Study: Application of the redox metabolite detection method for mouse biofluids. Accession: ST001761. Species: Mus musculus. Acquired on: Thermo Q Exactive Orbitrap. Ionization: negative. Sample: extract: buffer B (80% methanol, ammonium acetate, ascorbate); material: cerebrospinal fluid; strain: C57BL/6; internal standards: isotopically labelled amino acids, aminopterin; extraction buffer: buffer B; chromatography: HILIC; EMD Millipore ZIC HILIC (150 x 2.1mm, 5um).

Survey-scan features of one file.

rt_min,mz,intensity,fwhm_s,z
16.66,294.180,2.8e4,17,-
16.66,199.098,2.7e4,81,-
16.66,396.961,1.9e4,10,-
16.66,123.009,1.9e4,36,-
16.66,266.151,1.6e4,5,-
16.69,134.047,2.6e4,8,-
16.69,126.020,2.2e4,32,-
16.69,313.931,1.9e4,7,-
16.69,123.045,1.8e4,18,-
16.69,155.947,1.6e4,18,-
16.69,234.933,1.5e4,13,-
16.71,166.023,1.7e4,54,-
16.74,96.977,6.3e4,21,-
16.74,164.035,1.6e4,9,-
16.74,212.075,1.5e4,14,-
16.79,223.134,2.0e4,5,-
16.79,166.066,1.9e4,20,-
16.79,159.103,1.8e4,12,-
16.79,113.036,1.6e4,35,-
16.82,224.083,3.3e4,6,-
16.82,169.098,2.1e4,39,-
16.82,139.015,1.6e4,12,-
16.82,151.077,1.6e4,12,-
16.82,166.044,1.5e4,48,-
16.84,260.929,1.9e4,9,-
16.87,163.113,1.5e4,6,-
16.89,346.878,1.7e4,4,-
16.92,168.013,3.8e4,292,-
16.92,234.945,2.6e4,9,-
16.92,388.854,2.2e4,6,-
16.92,143.035,2.0e4,12,-
16.92,133.066,2.0e4,23,-
16.92,125.097,1.6e4,14,-
16.94,306.985,3.9e4,4,-
16.94,396.961,3.2e4,5,-
16.94,146.966,1.9e4,12,-
16.94,416.842,1.9e4,5,-
16.94,154.972,1.7e4,6,-
16.94,198.005,1.5e4,8,-
16.97,145.014,2.0e4,6,-
16.97,125.061,1.7e4,35,-
16.99,332.897,3.7e4,128,-
16.99,134.047,2.6e4,9,-
16.99,135.945,2.2e4,60,-
16.99,149.061,1.7e4,29,-
17.02,199.134,2.1e4,15,-
17.02,223.076,2.1e4,5,-
17.02,166.015,1.6e4,6,-
17.02,212.075,1.5e4,12,-
17.04,294.135,3.3e4,16,-
17.04,188.955,2.5e4,45,-
17.04,306.897,2.1e4,7,-
17.04,276.932,1.8e4,8,-
17.04,207.139,1.8e4,38,-
17.04,268.924,1.8e4,10,-
17.04,416.947,1.7e4,5,-
17.04,151.077,1.5e4,12,-
17.04,166.051,1.5e4,17,-
17.07,312.914,2.9e4,6,-
17.07,123.902,2.3e4,54,-
17.07,105.936,2.1e4,75,-
17.09,141.056,2.1e4,6,-
17.09,350.870,2.0e4,8,-
17.12,227.129,1.9e4,8,-
17.12,172.917,1.8e4,30,-
17.12,154.972,1.7e4,9,-
17.12,221.118,1.5e4,11,-
17.14,410.836,2.7e4,9,-
17.14,299.044,2.3e4,6,-
17.14,166.015,1.8e4,12,-
17.14,416.854,1.7e4,14,-
17.14,108.046,1.7e4,38,-
17.14,120.045,1.5e4,14,-
17.17,134.047,2.9e4,11,-
17.17,165.997,2.2e4,44,-
17.17,143.035,1.8e4,11,-
17.17,158.976,1.8e4,17,-
17.19,159.103,2.0e4,35,-
17.22,329.925,3.6e4,41,-
17.22,221.182,2.2e4,14,-
17.22,265.164,2.1e4,5,-
17.22,344.853,2.0e4,17,-
17.22,173.118,1.9e4,6,-
17.22,145.087,1.8e4,29,-
17.22,163.113,1.8e4,12,-
17.22,370.843,1.5e4,5,-
17.22,153.031,1.5e4,12,-
17.24,131.071,2.4e4,71,-
17.24,150.938,2.2e4,15,-
17.24,151.051,1.7e4,9,-
17.27,152.989,2.1e4,29,-
17.27,133.066,1.9e4,29,-
17.29,306.986,4.9e4,3,-
17.29,416.947,3.7e4,3,-
17.29,185.009,3.6e4,5,-
17.29,239.140,3.2e4,6,-
17.29,257.981,2.7e4,7,-
17.29,83.014,2.4e4,12,-
17.29,145.014,2.2e4,18,-
17.29,211.134,1.8e4,44,-
